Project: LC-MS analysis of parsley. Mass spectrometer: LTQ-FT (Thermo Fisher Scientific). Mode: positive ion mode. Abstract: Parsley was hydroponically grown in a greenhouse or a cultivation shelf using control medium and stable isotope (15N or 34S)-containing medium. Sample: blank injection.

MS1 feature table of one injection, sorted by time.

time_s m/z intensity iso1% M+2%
6257 224.1858 5.7e3 - -
6257 1368.3910 5.5e3 - -
6257 589.2836 5.0e3 - -
6257 552.3383 5.0e3 - -
6257 615.2985 4.4e3 - -
6257 597.3255 4.1e3 - -
6259 434.2750 8.5e3 - -
6259 927.2698 6.7e3 - -
6259 586.3438 6.3e3 - -
6259 612.4846 6.0e3 - -
6259 497.2718 6.0e3 - -
6259 477.2313 5.6e3 - -
6259 439.2303 5.3e3 - -
6259 348.2018 5.2e3 - -
6259 506.3326 4.8e3 - -
6261 844.0877 6.7e3 - -
6261 538.3233 6.5e3 - -
6261 634.3435 6.1e3 - -
6261 940.4780 6.0e3 - -
6261 624.5933 5.9e3 - -
6261 526.4466 4.7e3 - -
6261 512.4318 4.2e3 - -
6264 499.2518 9.3e3 - -
6264 403.1941 9.1e3 - -
6264 492.3171 7.6e3 - -
6264 555.2781 6.5e3 - -
6264 556.2965 6.1e3 - -
6264 554.3176 5.2e3 - -
6264 466.3013 5.1e3 - -
6264 428.2496 4.9e3 - -
6264 604.3699 4.9e3 - -
6266 409.2799 8.6e3 - -
6266 570.4736 8.1e3 - -
6266 628.5000 8.0e3 - -
6266 670.5264 7.5e3 - -
6266 515.2469 7.4e3 - -
6266 613.3201 6.2e3 - -
6266 356.4674 6.0e3 - -
6266 658.4899 5.5e3 - -
6266 839.4948 4.7e3 - -
6266 394.6632 4.4e3 - -
6266 591.4234 4.3e3 - -
6268 443.2256 9.3e3 - -
6268 582.3127 8.6e3 - -
6268 481.2417 7.6e3 - -
6268 866.4611 7.3e3 - -
6268 505.3862 6.5e3 - -
6268 440.2492 6.3e3 - -
6268 594.3492 5.6e3 - -
6268 490.2652 5.2e3 - -
6268 500.3948 4.8e3 - -
6268 682.6357 4.7e3 - -
6270 552.4967 9.3e3 - -
6270 557.2939 7.8e3 - -
6270 442.0011 6.5e3 - -
6270 439.1936 6.4e3 - -
6270 608.3285 5.8e3 - -
6270 229.1411 5.6e3 - -
6270 575.3046 4.9e3 - -
6270 559.4336 4.6e3 - -
6270 460.3270 4.1e3 - -
6272 634.3801 6.3e3 - -
6272 356.4725 5.7e3 - -
6272 638.3757 5.6e3 - -
6272 369.1884 5.4e3 - -
6272 631.3308 5.3e3 - -
6274 392.2282 9.3e3 - -
6274 502.3016 7.3e3 - -
6274 497.2364 7.2e3 - -
6274 464.2495 7.0e3 - -
6274 642.4948 6.2e3 - -
6274 553.3000 5.6e3 - -
6274 564.3020 5.3e3 - -
6274 522.3275 5.2e3 - -
6274 334.8626 4.6e3 - -
6276 578.3544 6.5e3 - -
6276 540.3022 6.3e3 - -
6276 644.4743 5.2e3 - -
6278 836.5578 8.8e3 - -
6278 513.2676 8.1e3 - -
6278 479.3735 7.5e3 - -
6278 552.3015 6.6e3 - -
6278 520.9669 6.2e3 - -
6278 640.5147 5.2e3 - -
6278 610.5039 4.9e3 - -
6278 612.3234 4.8e3 - -
6278 850.2516 4.6e3 - -
6280 584.4737 8.7e3 - -
6280 468.2810 8.3e3 - -
6280 350.2175 6.1e3 - -
6280 561.4127 5.8e3 - -
6280 571.2733 5.7e3 - -
6280 656.5109 5.4e3 - -
6280 520.2758 5.2e3 - -
6280 352.1968 5.0e3 - -
6280 618.4231 4.6e3 - -
6280 576.3751 4.1e3 - -
6283 1112.9620 7.0e3 - -
6283 476.3217 6.7e3 - -
6283 598.4685 5.9e3 - -
